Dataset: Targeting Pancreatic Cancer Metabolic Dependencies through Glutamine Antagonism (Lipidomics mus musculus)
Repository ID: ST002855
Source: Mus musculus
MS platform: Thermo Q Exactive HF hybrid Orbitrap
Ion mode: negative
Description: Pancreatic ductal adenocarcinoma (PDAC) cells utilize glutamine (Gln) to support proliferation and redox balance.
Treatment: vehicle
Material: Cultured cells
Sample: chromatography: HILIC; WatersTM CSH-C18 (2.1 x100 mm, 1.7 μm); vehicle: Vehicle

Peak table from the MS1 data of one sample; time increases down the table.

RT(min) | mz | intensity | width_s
19.33 | 399.2144 | 1.7e4 | 11
19.33 | 419.2042 | 1.7e4 | 7
19.33 | 421.2562 | 1.7e4 | 9
19.33 | 494.2978 | 1.7e4 | 8
19.33 | 371.1828 | 1.7e4 | 9
19.33 | 447.2720 | 1.6e4 | 15
19.33 | 429.2350 | 1.5e4 | 7
19.33 | 415.2348 | 1.5e4 | 7
19.33 | 451.2667 | 1.5e4 | 9
19.33 | 536.3085 | 1.5e4 | 5
19.33 | 459.2721 | 1.5e4 | 12
19.33 | 509.2722 | 1.5e4 | 5
19.33 | 524.3083 | 1.4e4 | 7
19.33 | 387.1781 | 1.4e4 | 5
19.33 | 491.2982 | 1.4e4 | 8
19.33 | 415.2194 | 1.3e4 | 8
19.33 | 458.2773 | 1.3e4 | 11
19.33 | 412.2350 | 1.3e4 | 9
19.33 | 432.2355 | 1.3e4 | 12
19.35 | 362.2191 | 6.2e4 | 7
19.35 | 365.2186 | 6.1e4 | 7
19.35 | 375.2031 | 6.0e4 | 7
19.35 | 377.2187 | 6.0e4 | 5
19.35 | 361.1875 | 5.9e4 | 7
19.35 | 365.1822 | 5.6e4 | 5
19.35 | 407.2293 | 5.4e4 | 5
19.35 | 393.2138 | 5.3e4 | 5
19.35 | 367.1979 | 5.1e4 | 5
19.35 | 359.2083 | 4.9e4 | 7
19.35 | 362.1828 | 4.8e4 | 5
19.35 | 373.1874 | 4.8e4 | 5
19.35 | 392.2298 | 4.6e4 | 7
19.35 | 363.2395 | 4.4e4 | 7
19.35 | 361.2239 | 4.4e4 | 7
19.35 | 421.2452 | 4.4e4 | 5
19.35 | 404.2297 | 4.4e4 | 7
19.35 | 381.2137 | 4.4e4 | 5
19.35 | 389.2189 | 4.3e4 | 7
19.35 | 379.2344 | 4.3e4 | 7
19.35 | 405.2137 | 4.2e4 | 7
19.35 | 422.2404 | 4.1e4 | 7
19.35 | 364.2347 | 4.1e4 | 5
19.35 | 376.2347 | 4.0e4 | 8
19.35 | 372.2035 | 4.0e4 | 9
19.35 | 420.2248 | 4.0e4 | 7
19.35 | 409.2450 | 4.0e4 | 5
19.35 | 351.2394 | 4.0e4 | 7
19.35 | 388.2349 | 3.9e4 | 9
19.35 | 390.2505 | 3.8e4 | 9
19.35 | 406.2453 | 3.8e4 | 7
19.35 | 365.2549 | 3.8e4 | 7
19.35 | 391.2345 | 3.7e4 | 7
19.35 | 353.2187 | 3.6e4 | 5
19.35 | 366.2137 | 3.6e4 | 5
19.35 | 417.2138 | 3.5e4 | 4
19.35 | 367.2341 | 3.5e4 | 5
19.35 | 419.2295 | 3.5e4 | 7
19.35 | 446.2405 | 3.4e4 | 5
19.35 | 436.2558 | 3.4e4 | 7
19.35 | 393.2502 | 3.4e4 | 7
19.35 | 395.2292 | 3.4e4 | 7
19.35 | 437.2400 | 3.4e4 | 7
19.35 | 352.1982 | 3.3e4 | 4
19.35 | 433.2449 | 3.3e4 | 5
19.35 | 357.1926 | 3.3e4 | 7
19.35 | 380.2295 | 3.3e4 | 7
19.35 | 448.2560 | 3.2e4 | 7
19.35 | 403.2344 | 3.2e4 | 7
19.35 | 405.2500 | 3.2e4 | 7
19.35 | 438.2351 | 3.1e4 | 5
19.35 | 381.2500 | 3.1e4 | 5
19.35 | 425.2402 | 3.1e4 | 7
19.35 | 449.2403 | 3.0e4 | 5
19.35 | 411.2244 | 3.0e4 | 7
19.35 | 476.2509 | 3.0e4 | 7
19.35 | 380.1932 | 3.0e4 | 7
19.35 | 358.2242 | 3.0e4 | 11
19.35 | 356.2086 | 3.0e4 | 11
19.35 | 423.2608 | 2.9e4 | 7
19.35 | 378.2503 | 2.9e4 | 5
19.35 | 375.2395 | 2.9e4 | 9
19.35 | 449.2510 | 2.9e4 | 7
19.35 | 402.2504 | 2.9e4 | 11
19.35 | 441.2351 | 2.9e4 | 5
19.35 | 451.2558 | 2.9e4 | 7
19.35 | 466.2662 | 2.9e4 | 5
19.35 | 377.2550 | 2.9e4 | 5
19.35 | 462.2354 | 2.8e4 | 7
19.35 | 462.2717 | 2.8e4 | 8
19.35 | 478.2665 | 2.7e4 | 7
19.35 | 465.2712 | 2.7e4 | 5
19.35 | 492.2822 | 2.7e4 | 7
19.35 | 360.2399 | 2.6e4 | 11
19.35 | 359.2194 | 2.6e4 | 16
19.35 | 397.2448 | 2.6e4 | 7
19.35 | 468.2456 | 2.6e4 | 5
19.35 | 357.2037 | 2.6e4 | 12
19.35 | 511.2766 | 2.6e4 | 5
19.35 | 435.2608 | 2.5e4 | 7
19.35 | 400.2348 | 2.5e4 | 11
